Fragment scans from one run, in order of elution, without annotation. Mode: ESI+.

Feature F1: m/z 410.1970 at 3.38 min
ProductMz	rel. int.
60.048	0.159
86.097	0.163
95.093	0.327
121.088	0.472
128.987	0.137
136.077	0.146
170.116	0.141
189.054	0.247
203.061	0.185
213.197	0.146
233.073	0.305
233.099	0.159
237.124	0.327
238.088	0.190
251.104	0.381
259.081	0.414
262.086	0.141
267.189	0.199
309.130	0.190
321.126	0.848
365.133	0.282
365.146	1.000
365.207	0.216
369.161	0.150
392.165	0.168
392.209	0.274
393.214	0.340
410.195	0.393

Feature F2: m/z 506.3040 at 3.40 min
ProductMz	rel. int.
129.104	0.468
180.114	0.431
182.051	0.333
187.116	0.480
199.116	0.345
215.092	0.431
238.109	0.468
259.086	0.333
267.134	0.382
271.053	0.468
277.197	0.480
279.123	0.365
279.130	0.872
292.115	0.345
333.110	0.370
347.089	0.936
347.192	0.357
359.094	0.837
378.211	0.505
395.256	0.554
398.211	0.345
405.238	1.000
405.254	0.456
425.052	0.345
427.198	0.431
445.258	0.431
489.236	0.653
490.250	0.419

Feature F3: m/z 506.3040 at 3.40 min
ProductMz	rel. int.
98.068	0.384
112.052	0.268
123.046	0.326
151.019	0.372
151.099	0.279
192.109	0.547
197.128	0.419
211.053	0.291
215.133	0.454
248.123	0.605
249.178	0.372
263.088	0.512
264.063	0.488
267.065	0.419
270.167	0.535
275.082	0.419
305.105	0.302
324.126	0.326
326.229	0.291
344.139	0.384
356.779	0.791
393.228	1.000
405.245	0.605
426.331	0.337
436.146	0.291
444.264	0.302
445.259	0.360
454.156	0.291

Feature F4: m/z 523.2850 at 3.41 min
ProductMz	rel. int.
167.099	0.514
218.070	0.276
240.093	0.476
240.127	0.276
254.102	0.286
278.090	0.438
284.196	0.419
337.151	0.276
349.195	0.276
353.025	0.267
360.131	0.448
395.270	0.829
397.157	0.410
401.136	0.295
419.181	1.000
439.142	0.295
440.235	0.286
443.136	0.333
461.164	0.419
464.252	0.367
465.205	0.448
477.210	0.305
480.244	0.267
487.214	0.381
495.278	0.514
505.311	0.457
506.231	0.407
506.309	0.410

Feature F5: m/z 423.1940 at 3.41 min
ProductMz	rel. int.
95.083	0.281
107.089	0.281
152.090	0.270
179.106	0.270
180.150	0.753
182.126	0.483
185.049	0.281
204.108	0.416
226.146	0.607
232.014	0.281
238.075	0.304
240.107	0.281
244.034	0.292
250.155	0.371
257.051	0.483
262.135	0.292
308.189	0.382
321.150	1.000
323.158	0.292
337.120	0.326
349.181	0.483
360.092	0.326
364.116	0.292
364.222	0.315
383.783	0.337
406.105	0.315
406.171	0.277
406.208	0.304

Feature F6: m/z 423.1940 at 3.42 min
ProductMz	rel. int.
114.062	0.607
149.024	0.464
152.120	0.429
157.053	0.417
199.083	0.488
208.094	0.691
210.091	0.357
214.131	0.369
215.089	0.584
241.089	0.607
253.152	0.584
262.060	0.393
262.166	1.000
266.080	0.464
268.084	0.345
270.034	0.464
271.116	0.357
277.166	0.536
284.934	0.536
301.161	0.357
324.043	0.429
348.059	0.452
353.090	0.417
378.193	0.452
380.179	0.464
388.215	0.429
404.181	0.345
406.205	0.476

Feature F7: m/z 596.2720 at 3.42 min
ProductMz	rel. int.
108.081	0.182
138.068	0.033
162.064	0.045
178.132	0.028
190.125	0.158
208.129	0.070
208.138	0.028
268.139	0.032
281.077	0.070
309.142	0.036
361.074	0.036
455.142	0.038
475.094	0.036
496.216	0.047
514.224	0.037
514.254	0.031
532.246	0.177
533.237	0.054
537.267	0.041
542.257	0.099
543.257	0.034
550.238	0.032
560.271	0.684
561.261	0.043
561.280	0.061
578.280	1.000
579.274	0.050
579.302	0.188

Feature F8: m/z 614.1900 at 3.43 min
ProductMz	rel. int.
97.023	0.122
97.030	0.240
107.049	1.000
145.046	0.306
145.056	0.237
146.060	0.101
147.071	0.184
153.055	0.245
153.064	0.195
215.084	0.101
219.068	0.141
255.091	0.101
279.085	0.588
279.101	0.364
280.092	0.123
297.087	0.262
297.100	0.608
298.099	0.129
298.111	0.178
340.127	0.273
374.034	0.126
400.181	0.123
438.195	0.092
440.845	0.175
485.147	0.101
543.099	0.104
574.192	0.095
577.164	0.135

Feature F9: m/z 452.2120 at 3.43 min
ProductMz	rel. int.
116.096	0.595
131.077	0.414
172.109	0.427
174.970	0.388
175.117	0.440
183.072	0.414
183.996	0.533
194.054	0.466
200.021	0.867
209.074	0.763
228.062	0.621
231.191	0.543
255.075	1.000
261.085	0.453
280.003	0.686
282.138	0.375
294.183	0.569
352.148	0.440
354.161	0.828
365.099	0.530
367.104	0.453
372.133	0.479
381.228	0.569
408.252	0.543
408.268	0.492
412.096	0.440
434.252	0.815
435.217	0.987

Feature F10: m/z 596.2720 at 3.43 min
ProductMz	rel. int.
108.083	0.118
178.093	0.018
190.122	0.222
208.132	0.037
280.002	0.024
284.108	0.032
326.171	0.023
370.178	0.025
380.088	0.023
430.113	0.027
440.190	0.022
496.228	0.037
497.226	0.065
514.223	0.112
515.242	0.047
532.240	0.326
533.243	0.060
542.265	0.074
542.288	0.069
543.264	0.060
553.280	0.035
560.269	0.513
561.264	0.076
561.287	0.049
562.296	0.019
578.241	0.077
578.281	1.000
579.281	0.260

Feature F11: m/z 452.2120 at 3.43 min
ProductMz	rel. int.
172.044	0.761
185.168	0.452
186.082	0.428
201.996	0.333
213.088	0.631
220.103	0.452
237.097	0.381
247.116	0.357
252.073	1.000
276.123	0.464
284.082	0.345
319.971	0.357
320.080	0.452
338.209	0.488
344.146	0.428
351.126	0.357
362.213	0.500
364.206	0.702
373.219	0.357
381.203	0.595
406.062	0.428
408.261	0.407
408.273	0.707
409.217	0.536
410.242	0.393
412.075	0.345
434.226	0.476
435.207	0.476

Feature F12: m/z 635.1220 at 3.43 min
ProductMz	rel. int.
177.118	0.320
217.080	0.308
248.149	0.320
288.130	0.385
298.147	0.551
300.161	0.320
325.199	0.359
328.295	0.346
360.149	0.308
376.072	0.474
406.260	0.474
446.029	0.436
455.240	0.320
473.212	0.372
487.173	0.346
488.865	0.320
501.070	0.538
505.254	1.000
510.932	0.743
512.774	0.743
527.245	0.462
528.255	0.436
553.783	0.410
561.163	0.359
599.246	0.346
614.301	0.320
622.522	0.320
635.121	0.654

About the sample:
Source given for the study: cover crops
Preparation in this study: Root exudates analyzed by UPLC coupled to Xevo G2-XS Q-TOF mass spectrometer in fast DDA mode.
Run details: material: root exudate
Study: CoverCrop RootExudates LCMS/MS DDA
Tags: cover crops
Repository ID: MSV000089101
